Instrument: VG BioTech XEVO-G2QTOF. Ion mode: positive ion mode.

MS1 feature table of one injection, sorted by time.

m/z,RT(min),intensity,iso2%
186.953,2.97,5.1e2,-
179.112,2.98,2.9e2,-
381.171,2.99,3.2e2,-
186.956,2.99,5.8e2,-
111.020,3.00,6.0e2,-
110.020,3.00,4.9e2,-
158.003,3.00,5.1e2,-
225.078,3.00,6.1e2,-
323.165,3.01,3.4e2,-
196.063,3.01,2.8e2,-
224.068,3.02,3.9e2,-
112.018,3.02,2.9e2,-
141.957,3.02,3.9e2,-
440.043,3.02,6.4e2,-
467.072,3.02,3.0e2,-
548.037,3.03,3.2e2,-
381.139,3.04,6.0e2,-
467.077,3.04,4.5e2,-
185.120,3.04,4.2e2,-
226.081,3.04,4.0e2,-
131.070,3.05,3.0e2,-
862.229,3.05,3.0e2,-
209.062,3.06,4.5e2,-
209.056,3.07,5.6e2,-
131.067,3.07,5.1e2,-
239.047,3.07,4.2e2,-
279.137,3.07,2.7e2,-
235.074,3.07,6.6e2,-
209.052,3.07,5.1e2,-
498.168,3.07,6.5e2,-
407.067,3.07,4.6e2,-
502.988,3.07,3.4e2,33
174.040,3.07,3.3e2,-
368.102,3.07,3.0e2,-
249.087,3.10,5.8e2,-
131.071,3.10,2.9e2,-
277.167,3.10,3.5e2,-
370.120,3.11,3.0e2,-
208.058,3.11,3.0e2,-
120.044,3.12,3.2e2,-
141.959,3.13,3.4e2,-
112.018,3.13,3.0e2,-
130.970,3.14,3.6e2,-
396.151,3.15,3.0e2,-
279.097,3.15,3.2e2,-
196.065,3.15,2.8e2,-
331.130,3.15,2.8e2,-
279.094,3.16,2.7e2,-
208.069,3.16,3.7e2,-
339.119,3.16,5.8e2,-
158.003,3.17,4.3e2,-
130.050,3.18,2.7e2,-
129.068,3.18,2.7e2,-
391.093,3.18,4.3e2,-
354.136,3.19,3.8e2,-
110.019,3.19,6.4e2,-
196.063,3.20,2.8e2,-
158.001,3.20,2.7e2,-
186.958,3.21,6.7e2,-
130.967,3.21,4.6e2,-
348.167,3.21,3.0e2,-
110.018,3.22,3.9e2,-
158.004,3.23,3.5e2,-
110.019,3.23,4.8e2,-
182.984,3.23,2.8e2,-
196.064,3.23,2.8e2,-
369.117,3.24,5.4e2,-
112.019,3.24,3.0e2,-
422.139,3.24,5.6e2,-
182.986,3.25,3.7e2,-
422.133,3.25,5.9e2,-
129.068,3.26,4.4e2,-
208.067,3.27,4.1e2,-
196.068,3.27,2.9e2,-
369.121,3.27,5.2e2,-
129.065,3.27,3.1e2,-
279.095,3.27,3.3e2,-
262.072,3.27,2.9e2,-
354.139,3.27,3.4e2,-
445.163,3.28,3.2e2,-
158.002,3.28,4.0e2,-
182.989,3.28,3.2e2,-
186.958,3.29,5.5e2,-
113.964,3.29,2.8e2,-
174.114,3.29,4.0e2,-
487.232,3.29,4.7e2,-
174.112,3.30,6.3e2,-
374.119,3.30,5.3e2,-
381.226,3.30,3.0e2,-
111.020,3.31,5.3e2,-
487.242,3.31,3.0e2,-
112.018,3.31,3.2e2,-
487.226,3.31,3.0e2,-
374.126,3.31,2.9e2,-
369.118,3.32,4.7e2,-
182.984,3.32,3.3e2,-
482.199,3.32,2.9e2,-
128.111,3.32,2.8e2,-
353.131,3.32,3.3e2,-
130.965,3.33,4.2e2,-
